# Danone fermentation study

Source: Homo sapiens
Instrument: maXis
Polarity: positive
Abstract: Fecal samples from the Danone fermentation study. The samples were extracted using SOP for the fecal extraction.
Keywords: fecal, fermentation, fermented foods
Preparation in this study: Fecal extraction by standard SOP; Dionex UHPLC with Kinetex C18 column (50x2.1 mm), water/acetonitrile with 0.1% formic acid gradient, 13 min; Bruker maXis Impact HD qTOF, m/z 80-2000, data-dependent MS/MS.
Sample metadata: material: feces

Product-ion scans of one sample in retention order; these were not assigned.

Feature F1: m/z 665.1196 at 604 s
    87.0433: 88%
    99.0811: 70%
    117.0900: 100%
    175.1302: 49%
    186.1196: 58%
    215.1478: 62%
    233.1774: 56%
    247.8288: 52%
    267.1766: 56%
    305.8737: 47%
    364.2492: 41%
    389.2540: 61%
    447.2896: 41%
    467.3086: 37%
    505.3301: 41%
    621.4186: 53%
    663.4584: 66%
    665.1207: 45%

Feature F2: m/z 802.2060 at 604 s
    81.0320: 19%
    87.0438: 39%
    115.0719: 14%
    117.0912: 17%
    175.1399: 11%
    229.1381: 11%
    554.3914: 12%
    603.4020: 9%
    626.4127: 10%
    717.0345: 9%
    766.3528: 10%
    783.5314: 16%
    783.8691: 19%
    784.2009: 13%
    784.5460: 19%
    799.6082: 25%
    800.5533: 19%
    802.2098: 100%

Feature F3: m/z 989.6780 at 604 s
    81.0307: 2%
    87.0432: 6%
    175.1361: 3%
    203.1266: 2%
    505.3394: 2%
    563.3869: 2%
    621.4338: 2%
    823.5390: 2%
    912.6334: 2%
    965.6541: 3%
    966.1508: 3%
    966.6646: 5%
    986.1894: 19%
    986.5945: 2%
    986.6879: 19%
    987.1975: 21%
    987.7155: 16%
    989.6807: 100%

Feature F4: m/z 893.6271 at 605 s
    87.0426: 29%
    101.0949: 11%
    301.1895: 9%
    475.2935: 12%
    557.3249: 8%
    563.3885: 8%
    722.6230: 10%
    725.8137: 9%
    802.5543: 8%
    841.2474: 10%
    841.5731: 19%
    841.9173: 10%
    842.2699: 12%
    889.6312: 10%
    891.1442: 21%
    891.6335: 30%
    891.9532: 12%
    893.6195: 100%

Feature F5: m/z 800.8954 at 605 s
    87.0430: 68%
    117.0912: 49%
    337.1105: 34%
    387.2264: 40%
    445.2724: 37%
    485.2898: 48%
    666.2216: 33%
    738.5142: 36%
    774.3115: 35%
    783.5399: 70%
    783.8804: 34%
    797.5521: 41%
    797.6016: 100%
    798.6108: 70%
    798.7865: 35%
    798.9039: 66%
    799.2411: 36%
    800.8977: 62%

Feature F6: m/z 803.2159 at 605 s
    87.0424: 16%
    101.0699: 16%
    117.0906: 30%
    429.2961: 15%
    526.2558: 14%
    783.1838: 14%
    783.5327: 50%
    783.8826: 49%
    784.2027: 33%
    799.5241: 20%
    799.5655: 38%
    800.5607: 51%
    800.6215: 21%
    800.8864: 25%
    801.2259: 42%
    801.5575: 28%
    801.6028: 20%
    803.2121: 100%

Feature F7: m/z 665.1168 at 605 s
    87.0424: 100%
    117.0896: 65%
    157.1008: 52%
    200.1205: 36%
    215.1440: 42%
    258.1669: 38%
    267.1779: 45%
    273.1859: 50%
    302.2054: 39%
    380.2477: 40%
    447.2965: 40%
    467.3145: 37%
    563.3825: 49%
    621.4224: 56%
    660.1401: 42%
    661.4506: 36%
    663.4642: 63%
    665.1259: 56%

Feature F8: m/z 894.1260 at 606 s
    157.1216: 13%
    261.1470: 10%
    337.1023: 8%
    553.3513: 8%
    723.5355: 8%
    783.5469: 9%
    783.8950: 13%
    815.0504: 8%
    815.5814: 14%
    841.5704: 13%
    841.8770: 8%
    841.9183: 13%
    842.5817: 9%
    842.9239: 10%
    891.6508: 22%
    891.7332: 10%
    892.1418: 10%
    894.1233: 100%

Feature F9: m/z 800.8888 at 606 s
    87.0444: 37%
    101.0697: 22%
    233.1685: 31%
    326.2177: 19%
    334.8802: 18%
    481.3092: 19%
    707.4615: 18%
    737.5108: 23%
    783.5526: 37%
    783.8748: 28%
    784.2108: 23%
    796.5146: 19%
    797.5535: 30%
    797.5898: 36%
    798.8870: 30%
    799.2133: 31%
    799.2625: 18%
    800.8859: 100%

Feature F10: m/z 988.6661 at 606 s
    81.0294: 3%
    87.0428: 16%
    101.0920: 3%
    175.1305: 3%
    563.3690: 3%
    621.4081: 4%
    679.4549: 4%
    737.4883: 4%
    795.5565: 4%
    911.6422: 4%
    965.6520: 6%
    966.1675: 11%
    966.6516: 4%
    985.2245: 3%
    985.7433: 3%
    986.1805: 24%
    986.6852: 23%
    988.6653: 100%

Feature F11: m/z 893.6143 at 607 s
    229.1439: 7%
    331.2159: 7%
    439.4536: 8%
    448.3042: 7%
    613.3933: 7%
    723.5416: 6%
    757.9989: 6%
    818.5387: 10%
    844.5889: 7%
    889.6358: 9%
    889.9877: 8%
    890.1281: 6%
    890.6873: 7%
    891.0632: 7%
    891.1323: 22%
    891.2729: 8%
    891.6463: 29%
    893.6200: 100%

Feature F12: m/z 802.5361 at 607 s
    81.0309: 37%
    87.0422: 51%
    99.0768: 27%
    101.0709: 20%
    229.1445: 28%
    233.1719: 21%
    417.2405: 19%
    554.3767: 27%
    737.5038: 20%
    783.5361: 40%
    783.8755: 85%
    784.1990: 32%
    784.5382: 24%
    799.5680: 27%
    799.7360: 25%
    800.0264: 26%
    800.5424: 58%
    800.8834: 100%

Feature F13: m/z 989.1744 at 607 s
    81.0300: 3%
    87.0427: 14%
    117.0890: 4%
    203.1319: 4%
    447.2950: 3%
    487.3245: 3%
    621.4227: 4%
    679.4525: 4%
    737.5046: 4%
    795.5428: 3%
    965.6572: 6%
    966.1647: 5%
    966.6545: 6%
    985.2349: 4%
    986.1817: 22%
    986.6884: 23%
    987.2069: 25%
    989.1675: 100%

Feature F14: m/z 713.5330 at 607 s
    90.9743: 8%
    367.1403: 9%
    371.2431: 10%
    395.0998: 7%
    401.2311: 100%
    402.2329: 18%
    403.2422: 16%
    427.2789: 7%
    669.3925: 9%
    672.4227: 7%
    688.1530: 8%
    709.7471: 9%
    711.1522: 15%
    711.4291: 11%
    711.5062: 10%
    711.5566: 8%
    711.8057: 16%
    713.5394: 46%

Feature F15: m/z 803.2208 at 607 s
    81.0314: 25%
    87.0434: 46%
    115.0740: 23%
    200.1273: 26%
    258.1621: 22%
    505.3401: 26%
    713.4731: 24%
    783.5353: 69%
    783.8724: 59%
    784.2145: 53%
    799.5956: 33%
    800.0237: 24%
    800.5603: 100%
    800.7787: 23%
    800.8901: 77%
    801.2203: 69%
    801.5560: 59%
    801.6161: 33%

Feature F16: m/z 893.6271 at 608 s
    87.0444: 10%
    99.0763: 5%
    117.0915: 8%
    197.1125: 4%
    224.1803: 4%
    261.1745: 6%
    305.8657: 4%
    723.5820: 4%
    783.8753: 5%
    814.5702: 5%
    822.1002: 4%
    841.5644: 5%
    841.9016: 5%
    855.0131: 4%
    889.6620: 5%
    891.1467: 17%
    891.6370: 16%
    893.6202: 100%

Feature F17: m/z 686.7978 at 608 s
    117.0924: 20%
    215.1458: 19%
    233.1658: 13%
    255.1542: 13%
    255.2436: 13%
    337.0960: 12%
    343.1908: 20%
    360.2454: 14%
    373.2314: 16%
    403.2477: 20%
    438.2888: 12%
    667.8013: 15%
    683.8492: 16%
    684.4792: 17%
    684.8061: 19%
    684.8961: 14%
    685.1608: 20%
    686.8026: 100%

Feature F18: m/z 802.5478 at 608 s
    87.0412: 23%
    101.0691: 8%
    117.0920: 13%
    200.1283: 8%
    359.2016: 8%
    436.1141: 7%
    661.4407: 7%
    759.5134: 7%
    783.8755: 18%
    784.5327: 7%
    798.8881: 12%
    799.2542: 7%
    799.5295: 14%
    799.5674: 12%
    799.6184: 12%
    800.5602: 25%
    800.8965: 26%
    802.5444: 100%

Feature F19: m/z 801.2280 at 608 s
    87.0434: 47%
    117.0897: 21%
    244.1645: 13%
    261.1773: 15%
    363.9178: 18%
    429.2761: 15%
    438.7861: 17%
    447.2899: 13%
    563.3737: 19%
    564.9050: 13%
    699.4576: 15%
    797.5593: 25%
    797.6172: 15%
    798.8892: 14%
    799.1912: 14%
    799.2390: 13%
    799.5906: 39%
    801.2262: 100%

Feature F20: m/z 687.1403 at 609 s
    117.0883: 12%
    175.1320: 6%
    185.1149: 6%
    215.1469: 6%
    286.8624: 5%
    315.1943: 6%
    337.1044: 5%
    401.2265: 8%
    653.4531: 5%
    667.4481: 9%
    683.4351: 8%
    683.4813: 7%
    684.4693: 11%
    684.5422: 6%
    685.3655: 10%
    685.4383: 100%
    685.5396: 9%
    687.1398: 54%

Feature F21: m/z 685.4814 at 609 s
    81.0323: 66%
    87.0441: 100%
    117.0909: 67%
    175.1304: 66%
    215.1490: 80%
    233.1706: 75%
    267.1766: 68%
    337.1137: 41%
    366.1526: 47%
    416.2774: 43%
    643.4389: 47%
    669.9577: 67%
    682.4554: 39%
    683.4423: 87%
    683.5295: 53%
    683.9594: 41%

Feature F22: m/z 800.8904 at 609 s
    87.0439: 36%
    115.0751: 17%
    117.0914: 20%
    175.1327: 27%
    233.1838: 16%
    291.2199: 16%
    311.8797: 26%
    466.2744: 16%
    626.9342: 16%
    763.0283: 17%
    783.8729: 30%
    786.8574: 16%
    795.5579: 17%
    797.5798: 34%
    798.6382: 20%
    798.9012: 21%
    799.2396: 49%
    800.8869: 100%

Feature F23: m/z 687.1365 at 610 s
    87.0421: 5%
    117.0899: 12%
    157.1217: 5%
    175.1336: 9%
    206.1358: 6%
    215.1485: 8%
    233.1717: 8%
    244.1704: 8%
    247.8338: 9%
    305.8766: 7%
    403.2549: 7%
    683.4518: 7%
    684.4484: 8%
    684.4769: 7%
    684.5106: 8%
    685.1534: 8%
    685.4383: 100%
    687.1360: 95%

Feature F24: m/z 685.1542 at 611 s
    81.0304: 50%
    87.0434: 62%
    117.0898: 100%
    144.9256: 32%
    175.1304: 50%
    215.1460: 47%
    257.1578: 27%
    273.1871: 69%
    300.2486: 27%
    302.2170: 39%
    313.1899: 31%
    366.1369: 30%
    471.4136: 27%
    664.4501: 35%
    680.6780: 28%
    682.4552: 31%
    683.4321: 34%
    685.1509: 75%

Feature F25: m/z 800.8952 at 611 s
    87.0444: 100%
    117.0898: 27%
    200.1256: 43%
    261.1691: 28%
    294.2125: 29%
    337.1004: 29%
    409.2576: 30%
    447.2965: 29%
    485.3402: 32%
    621.4139: 32%
    735.4695: 37%
    765.5054: 27%
    783.8792: 34%
    797.5485: 32%
    797.5973: 49%
    798.6422: 35%
    798.9105: 41%
    799.2223: 30%

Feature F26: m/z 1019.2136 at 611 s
    87.0426: 6%
    291.2084: 5%
    299.1463: 4%
    337.1042: 5%
    387.2800: 4%
    412.9560: 4%
    686.1321: 4%
    706.2764: 4%
    901.2842: 4%
    932.1286: 5%
    990.1742: 8%
    1015.2049: 10%
    1015.7344: 11%
    1016.2314: 20%
    1016.7216: 13%
    1017.2364: 11%
    1017.6902: 46%
    1019.2119: 100%

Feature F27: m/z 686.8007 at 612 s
    81.0281: 7%
    87.0432: 10%
    117.0896: 7%
    186.1254: 6%
    215.1459: 5%
    233.1671: 5%
    244.1682: 11%
    247.8313: 7%
    248.1634: 9%
    325.2204: 5%
    403.2350: 7%
    447.3029: 7%
    496.8314: 5%
    679.4686: 6%
    684.4733: 11%
    684.8088: 5%
    685.1475: 11%
    686.8007: 100%

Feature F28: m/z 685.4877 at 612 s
    99.0818: 19%
    117.0889: 100%
    157.1037: 18%
    175.1341: 43%
    215.1429: 30%
    273.1860: 43%
    287.1958: 24%
    338.1086: 16%
    342.1899: 16%
    365.1272: 15%
    371.2361: 27%
    448.2972: 18%
    467.3025: 16%
    473.3065: 18%
    495.3181: 15%
    661.4516: 18%
    679.4633: 16%
    683.4659: 15%

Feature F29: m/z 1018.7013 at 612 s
    81.0278: 6%
    87.0411: 7%
    117.0931: 4%
    175.1322: 7%
    337.0994: 5%
    914.1400: 5%
    932.5953: 4%
    990.6842: 4%
    994.7002: 4%
    1012.2074: 5%
    1015.1935: 8%
    1015.6943: 16%
    1016.2063: 14%
    1016.2475: 12%
    1016.7386: 21%
    1017.0666: 8%
    1017.1967: 4%
    1018.6993: 100%

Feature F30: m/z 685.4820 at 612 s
    81.0296: 47%
    87.0412: 39%
    99.0783: 36%
    117.0895: 100%
    175.1356: 55%
    200.1234: 36%
    215.1481: 55%
    233.1733: 80%
    244.1678: 32%
    247.8335: 29%
    261.1665: 29%
    267.1632: 29%
    286.8610: 48%
    305.8757: 40%
    306.2118: 27%
    505.3304: 30%
    679.4770: 30%
    683.4447: 31%

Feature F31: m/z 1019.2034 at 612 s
    117.0885: 8%
    215.1517: 5%
    371.2401: 5%
    738.5148: 5%
    911.6343: 4%
    971.6740: 5%
    989.6702: 4%
    994.6816: 6%
    995.1810: 4%
    995.6689: 4%
    1015.1995: 22%
    1015.7001: 21%
    1015.7741: 7%
    1016.2225: 19%
    1016.7299: 19%
    1017.2339: 13%
    1017.6766: 79%
    1019.2033: 100%

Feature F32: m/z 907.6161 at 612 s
    87.0417: 7%
    143.1095: 6%
    345.2448: 6%
    447.2886: 7%
    467.3106: 5%
    701.5211: 6%
    863.5877: 9%
    884.6079: 13%
    885.1207: 8%
    885.6165: 5%
    903.1193: 12%
    903.6163: 15%
    903.6728: 11%
    904.1313: 11%
    904.6228: 13%
    905.1424: 9%
    905.6236: 18%
    907.6188: 100%

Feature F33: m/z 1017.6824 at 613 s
    81.0291: 5%
    87.0411: 12%
    88.0492: 5%
    99.0775: 9%
    157.1207: 5%
    175.1384: 5%
    229.1430: 5%
    359.1974: 5%
    990.1832: 5%
    994.6722: 9%
    995.1884: 12%
    1013.7537: 6%
    1014.2473: 5%
    1014.6683: 7%
    1015.1962: 27%
    1015.7004: 22%
    1016.1389: 5%
    1017.6791: 100%

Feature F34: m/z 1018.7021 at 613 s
    81.0298: 3%
    87.0435: 8%
    117.0914: 3%
    338.1210: 2%
    506.3390: 2%
    621.4191: 2%
    758.2079: 2%
    994.6679: 2%
    995.1760: 3%
    1014.7808: 2%
    1015.2057: 20%
    1015.3097: 2%
    1015.7029: 22%
    1016.2188: 29%
    1016.3418: 2%
    1016.5276: 2%
    1016.7455: 10%
    1018.7003: 100%

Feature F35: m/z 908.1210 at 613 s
    99.0808: 8%
    157.1228: 10%
    215.1664: 11%
    235.1720: 6%
    365.1341: 9%
    511.7404: 8%
    855.5872: 6%
    863.5756: 6%
    873.0868: 6%
    884.6153: 7%
    885.1086: 12%
    885.6140: 7%
    903.6238: 9%
    904.6219: 14%
    905.1421: 31%
    905.6442: 35%
    906.1501: 19%
    908.1226: 100%

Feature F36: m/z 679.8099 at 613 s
    81.0305: 4%
    87.0425: 3%
    157.0994: 3%
    267.1758: 3%
    291.2136: 3%
    337.1040: 59%
    338.1061: 14%
    365.1350: 100%
    366.1377: 27%
    367.1426: 6%
    439.2030: 3%
    597.3954: 3%
    676.4928: 3%
    676.7876: 7%
    677.1140: 4%
    677.4114: 16%
    677.7936: 3%
    678.1259: 3%

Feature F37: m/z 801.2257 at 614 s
    87.0438: 71%
    99.0792: 31%
    233.1774: 55%
    287.1915: 46%
    325.2164: 29%
    467.3146: 30%
    505.3295: 31%
    533.3248: 28%
    618.5934: 31%
    780.6317: 30%
    783.5383: 31%
    783.8842: 47%
    797.5963: 41%
    798.5955: 29%
    799.4913: 28%
    799.5590: 52%
    799.6193: 48%
    801.2255: 100%

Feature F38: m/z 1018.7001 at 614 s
    81.0291: 2%
    87.0407: 6%
    175.1294: 2%
    203.1240: 3%
    204.1338: 2%
    341.1894: 3%
    621.4193: 2%
    932.1658: 3%
    994.6713: 3%
    995.2011: 4%
    995.6932: 6%
    1014.7364: 4%
    1015.2093: 19%
    1015.7062: 26%
    1016.2207: 31%
    1016.3970: 4%
    1016.7331: 19%
    1018.7012: 100%

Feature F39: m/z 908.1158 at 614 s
    81.0322: 11%
    157.1219: 10%
    226.9487: 5%
    337.1062: 7%
    365.1313: 4%
    625.3674: 6%
    701.5092: 6%
    874.6195: 6%
    884.6162: 8%
    885.1048: 7%
    885.6062: 7%
    903.6210: 7%
    904.1244: 9%
    904.6068: 5%
    905.1510: 18%
    905.6491: 34%
    906.1454: 7%
    908.1161: 100%

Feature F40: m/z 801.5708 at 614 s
    87.0426: 100%
    101.0991: 23%
    175.1306: 47%
    186.1192: 25%
    203.1334: 36%
    233.1553: 21%
    255.1546: 22%
    325.2259: 21%
    387.2312: 22%
    485.2879: 23%
    525.3306: 24%
    735.4948: 25%
    783.8738: 34%
    797.6064: 31%
    798.5823: 27%
    798.9078: 33%
    799.2341: 36%
    799.5342: 49%

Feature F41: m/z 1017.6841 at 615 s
    81.0326: 3%
    87.0428: 17%
    117.0883: 3%
    175.1335: 3%
    186.1209: 3%
    200.1280: 4%
    203.1286: 6%
    313.1969: 3%
    505.3317: 3%
    701.5130: 4%
    994.6629: 4%
    995.1881: 4%
    995.6759: 5%
    1015.2120: 31%
    1015.7089: 50%
    1016.0494: 5%
    1016.0917: 3%
    1017.6857: 100%

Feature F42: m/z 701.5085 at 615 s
    99.0792: 9%
    177.1197: 8%
    186.1236: 9%
    258.1460: 9%
    283.1475: 8%
    365.1457: 19%
    385.2329: 15%
    419.2523: 20%
    420.2564: 10%
    437.2685: 11%
    687.1425: 9%
    698.4534: 56%
    698.6064: 9%
    698.9612: 40%
    699.4741: 72%
    699.5681: 13%
    699.9797: 43%
    701.5089: 100%

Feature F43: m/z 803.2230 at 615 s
    87.0412: 7%
    117.0886: 8%
    186.1238: 7%
    200.1214: 8%
    229.1457: 14%
    350.2416: 7%
    365.1539: 8%
    438.7951: 9%
    495.3294: 7%
    783.5312: 7%
    783.8742: 7%
    799.5664: 7%
    799.6130: 17%
    800.5476: 15%
    800.8882: 31%
    801.2301: 29%
    801.5706: 48%
    803.2196: 100%

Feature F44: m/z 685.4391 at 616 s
    81.0301: 1%
    87.0447: 3%
    117.0916: 2%
    175.1337: 2%
    186.1259: 2%
    215.1466: 1%
    267.1785: 2%
    273.1893: 2%
    302.2075: 1%
    305.8720: 1%
    344.9030: 1%
    389.2546: 1%
    447.2979: 1%
    621.4219: 1%
    679.4632: 1%
    679.8256: 1%
    683.4921: 1%
    685.4393: 100%

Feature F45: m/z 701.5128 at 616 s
    87.0446: 5%
    244.1707: 6%
    365.1486: 5%
    403.2490: 4%
    419.2538: 17%
    420.2589: 8%
    675.4581: 5%
    698.3898: 7%
    698.4536: 42%
    698.5552: 8%
    698.6362: 5%
    698.9620: 24%
    699.2907: 5%
    699.4658: 42%
    699.5624: 8%
    699.7471: 6%
    699.9799: 18%
    701.5151: 100%

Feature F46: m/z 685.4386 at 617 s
    87.0435: 1%
    117.0905: 1%
    175.1333: 1%
    273.1902: 1%
    496.2746: 1%
    665.4653: 1%
    685.4387: 100%

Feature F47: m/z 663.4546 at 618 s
    251.0475: 16%
    307.0983: 5%
    327.0783: 34%
    328.0821: 10%
    383.1413: 41%
    384.1435: 9%
    439.2024: 39%
    440.2093: 16%
    495.2659: 81%
    496.2694: 28%
    497.2666: 5%
    551.3291: 54%
    552.3343: 16%
    553.3287: 4%
    607.3951: 39%
    608.3976: 17%
    661.4573: 5%
    663.4564: 100%

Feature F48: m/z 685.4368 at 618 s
    87.0432: 1%
    665.4634: 1%
    685.4373: 100%

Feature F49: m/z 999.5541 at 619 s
    337.1046: 100%
    338.1069: 21%
    339.1125: 3%
    685.4377: 18%
    686.4347: 6%
    687.4384: 2%
    999.5443: 1%

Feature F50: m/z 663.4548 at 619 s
    186.1257: 6%
    251.0475: 7%
    258.1600: 5%
    307.1140: 6%
    327.0774: 41%
    383.1411: 32%
    384.1378: 11%
    439.2040: 51%
    440.2051: 9%
    495.2691: 86%
    496.2768: 20%
    551.3304: 48%
    552.2876: 9%
    552.3323: 15%
    553.3374: 9%
    607.3917: 48%
    608.3917: 18%
    663.4560: 100%

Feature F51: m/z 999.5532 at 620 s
    337.1053: 100%
    338.1089: 18%
    339.1131: 1%
    685.4351: 13%
    686.4362: 5%
    687.4475: 2%
    999.5551: 2%

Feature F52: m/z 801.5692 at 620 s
    87.0432: 15%
    99.0823: 20%
    117.0928: 22%
    137.1055: 18%
    157.1221: 19%
    175.1330: 22%
    200.1208: 20%
    229.1459: 20%
    325.2206: 17%
    383.2574: 16%
    438.2826: 16%
    496.8279: 26%
    525.8569: 16%
    679.4614: 30%
    795.5609: 26%
    797.5833: 21%
    799.5831: 19%
    801.5701: 100%

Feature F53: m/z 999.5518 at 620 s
    337.1057: 100%
    337.2014: 2%
    338.1082: 20%
    339.1095: 3%
    685.4337: 18%
    686.4306: 7%
    687.4360: 2%
    688.4482: 1%
    995.6602: 1%
    996.0102: 1%

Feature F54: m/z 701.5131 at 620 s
    81.0307: 9%
    84.9130: 9%
    87.0453: 9%
    117.0874: 8%
    158.1079: 8%
    171.1169: 10%
    337.1057: 11%
    365.1353: 47%
    419.2563: 33%
    420.2529: 13%
    630.5479: 14%
    698.4555: 54%
    698.5464: 10%
    698.9598: 86%
    699.4774: 100%
    699.5634: 18%
    699.6462: 12%
    699.9776: 64%

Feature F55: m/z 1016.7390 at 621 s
    87.0423: 63%
    117.0915: 33%
    145.0865: 16%
    505.3340: 15%
    563.3766: 16%
    679.4613: 20%
    737.5060: 20%
    795.5446: 24%
    853.5845: 25%
    931.6590: 22%
    994.6850: 16%
    995.1733: 35%
    995.6801: 30%
    996.1735: 15%
    1013.2278: 18%
    1014.2451: 16%
    1015.2145: 100%
    1016.7346: 68%

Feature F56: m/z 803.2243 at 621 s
    87.0429: 7%
    99.0812: 5%
    117.0904: 4%
    175.1296: 3%
    233.1681: 3%
    273.1894: 3%
    438.2946: 3%
    447.2882: 3%
    467.8109: 3%
    554.3708: 4%
    612.4180: 3%
    737.5089: 6%
    800.5753: 7%
    800.8878: 9%
    801.2314: 21%
    801.5033: 3%
    801.5719: 28%
    803.2212: 100%

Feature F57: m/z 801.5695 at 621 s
    117.0893: 26%
    175.1325: 32%
    233.1691: 31%
    344.8975: 28%
    400.2671: 25%
    409.2662: 23%
    447.3082: 23%
    505.3217: 22%
    525.3494: 42%
    554.3669: 20%
    563.3735: 35%
    564.3914: 21%
    583.3917: 23%
    737.4906: 24%
    795.5493: 30%
    798.8956: 23%
    799.5928: 41%
    801.5635: 100%

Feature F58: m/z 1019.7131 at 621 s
    87.0448: 5%
    117.0924: 5%
    505.3347: 4%
    679.4650: 5%
    737.5023: 5%
    738.5033: 5%
    995.1733: 7%
    995.6906: 3%
    1015.7106: 14%
    1016.2188: 22%
    1016.6447: 3%
    1016.7351: 22%
    1017.2190: 13%
    1017.5773: 5%
    1017.6931: 63%
    1018.0109: 5%
    1018.1859: 86%
    1019.7123: 100%

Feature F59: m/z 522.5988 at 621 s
    80.9466: 2%
    99.0434: 2%
    147.1205: 2%
    161.1369: 2%
    165.0873: 2%
    169.1973: 2%
    177.0784: 2%
    188.9212: 2%
    268.2948: 1%
    270.3165: 4%
    322.9683: 1%
    385.8438: 1%
    391.1799: 1%
    393.1875: 1%
    467.1668: 2%
    473.4206: 2%
    519.3484: 3%
    522.5987: 100%

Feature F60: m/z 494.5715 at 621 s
    152.1544: 1%
    158.9611: 2%
    175.1290: 1%
    191.1427: 1%
    222.9864: 1%
    249.1207: 1%
    325.0102: 1%
    379.1228: 1%
    381.7854: 1%
    427.1971: 1%
    432.6651: 1%
    445.7132: 1%
    452.2182: 1%
    456.9709: 1%
    479.4168: 1%
    489.8218: 1%
    491.2361: 1%
    494.5659: 100%

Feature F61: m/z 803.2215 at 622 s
    99.0794: 5%
    117.0901: 3%
    157.1256: 3%
    175.1319: 6%
    186.1234: 4%
    215.1436: 4%
    438.2880: 6%
    467.3080: 4%
    496.3357: 5%
    525.8560: 3%
    621.4249: 3%
    679.4622: 3%
    795.5467: 5%
    800.5604: 11%
    800.8882: 7%
    801.2291: 16%
    801.5728: 20%
    803.2210: 100%

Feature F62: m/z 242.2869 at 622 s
    99.1134: 3%
    151.9951: 2%
    172.9794: 3%
    202.9913: 3%
    210.8882: 4%
    242.2839: 100%

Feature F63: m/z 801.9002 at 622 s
    87.0433: 39%
    99.0779: 46%
    101.0952: 42%
    117.0938: 37%
    175.1292: 34%
    244.1631: 37%
    305.8716: 50%
    387.2447: 32%
    389.2506: 40%
    409.7631: 30%
    467.3115: 68%
    525.3510: 31%
    554.3747: 32%
    621.4319: 38%
    796.5591: 43%
    799.2372: 32%
    799.5875: 32%
    801.9067: 100%

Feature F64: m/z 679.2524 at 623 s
    117.0900: 7%
    186.1279: 5%
    337.1046: 49%
    338.1092: 14%
    365.1358: 100%
    366.1364: 25%
    383.1322: 5%
    409.2664: 4%
    439.2039: 13%
    447.2939: 4%
    495.2666: 9%
    551.3283: 6%
    552.3322: 4%
    607.3966: 9%
    663.4499: 23%
    664.4463: 8%
    677.4090: 19%
    677.4755: 6%

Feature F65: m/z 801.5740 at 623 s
    87.0433: 40%
    115.0738: 26%
    117.0909: 29%
    313.1974: 26%
    409.2590: 27%
    421.9565: 26%
    438.2883: 26%
    447.2909: 29%
    554.3737: 28%
    612.4109: 28%
    679.4590: 27%
    737.4725: 25%
    738.4994: 27%
    795.5394: 32%
    797.5878: 34%
    799.5583: 30%
    799.9244: 31%
    801.5691: 100%

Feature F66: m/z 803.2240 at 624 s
    87.0427: 3%
    117.0906: 4%
    186.1243: 4%
    389.2477: 4%
    438.2841: 4%
    447.2935: 3%
    467.8135: 5%
    496.3346: 4%
    525.3445: 5%
    583.3987: 4%
    737.4919: 4%
    795.5420: 6%
    800.5582: 8%
    800.8960: 6%
    801.2320: 18%
    801.4929: 4%
    801.5703: 20%
    803.2211: 100%

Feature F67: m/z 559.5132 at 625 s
    97.1001: 1%
    101.0706: 1%
    133.0853: 1%
    226.9419: 1%
    297.0902: 1%
    348.9941: 1%
    365.1279: 1%
    493.2573: 1%
    505.1062: 1%
    506.3189: 1%
    515.2702: 1%
    515.3160: 1%
    550.1723: 1%
    556.3784: 2%
    557.4039: 2%
    557.4744: 1%
    557.9139: 1%
    559.5168: 100%

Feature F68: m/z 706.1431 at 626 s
    87.0429: 4%
    117.0884: 4%
    215.1531: 4%
    244.1699: 3%
    248.1590: 3%
    305.8737: 3%
    337.1055: 5%
    365.1343: 100%
    366.1397: 14%
    389.2521: 4%
    659.4236: 3%
    686.7833: 3%
    687.1422: 4%
    703.5159: 3%
    703.8079: 6%
    704.1537: 8%
    704.4803: 14%
    706.1457: 52%

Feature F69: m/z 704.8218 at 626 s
    87.0448: 8%
    115.0730: 4%
    175.1310: 7%
    247.8297: 5%
    257.1696: 4%
    258.1625: 6%
    287.1822: 4%
    337.1091: 5%
    365.1362: 100%
    366.1408: 9%
    632.0475: 3%
    648.3354: 4%
    701.3925: 3%
    701.5566: 4%
    702.1698: 4%
    702.5052: 5%
    703.0144: 8%
    704.8168: 9%

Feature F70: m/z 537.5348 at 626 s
    142.9432: 2%
    212.2466: 2%
    244.0778: 2%
    254.2525: 5%
    255.2526: 3%
    281.2996: 12%
    282.2793: 100%
    283.2822: 15%
    284.2867: 2%
    299.3026: 11%
    300.3073: 3%
    310.3144: 2%
    367.7728: 2%
    489.8235: 3%
    532.4254: 2%
    535.3279: 2%
    535.8785: 2%
    537.5372: 52%

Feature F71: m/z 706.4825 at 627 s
    81.0312: 6%
    87.0433: 5%
    117.0897: 5%
    157.1259: 4%
    175.1319: 4%
    244.1752: 4%
    287.1855: 3%
    306.2072: 4%
    365.1338: 100%
    366.1385: 12%
    686.8112: 4%
    687.4694: 3%
    703.5078: 4%
    704.1454: 10%
    704.4785: 25%
    704.5306: 4%
    704.8246: 4%
    706.4832: 57%

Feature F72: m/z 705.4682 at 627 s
    87.0435: 20%
    117.0894: 11%
    163.0650: 4%
    215.1535: 4%
    247.8340: 6%
    258.1635: 5%
    267.1723: 4%
    273.1878: 5%
    365.1375: 100%
    366.1366: 11%
    447.2906: 4%
    665.0059: 4%
    666.6503: 4%
    686.8061: 5%
    687.1252: 4%
    702.5350: 6%
    703.8120: 17%
    705.4711: 58%

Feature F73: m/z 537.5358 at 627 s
    90.9737: 1%
    157.1057: 1%
    281.2940: 21%
    282.0365: 1%
    282.2207: 2%
    282.2800: 100%
    283.2845: 18%
    284.2877: 2%
    299.3073: 24%
    300.3058: 9%
    310.3103: 2%
    332.8754: 1%
    337.1057: 2%
    481.2656: 1%
    519.5012: 1%
    519.5265: 2%
    527.7885: 1%
    537.5375: 82%

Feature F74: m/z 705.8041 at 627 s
    81.0309: 7%
    87.0415: 9%
    117.0910: 6%
    203.1289: 4%
    243.0977: 4%
    261.1725: 4%
    273.1895: 4%
    295.8576: 5%
    315.2057: 6%
    365.1336: 82%
    366.1432: 18%
    371.2387: 4%
    702.5197: 5%
    702.8413: 4%
    703.5045: 4%
    703.8116: 8%
    704.1572: 16%
    705.8071: 100%
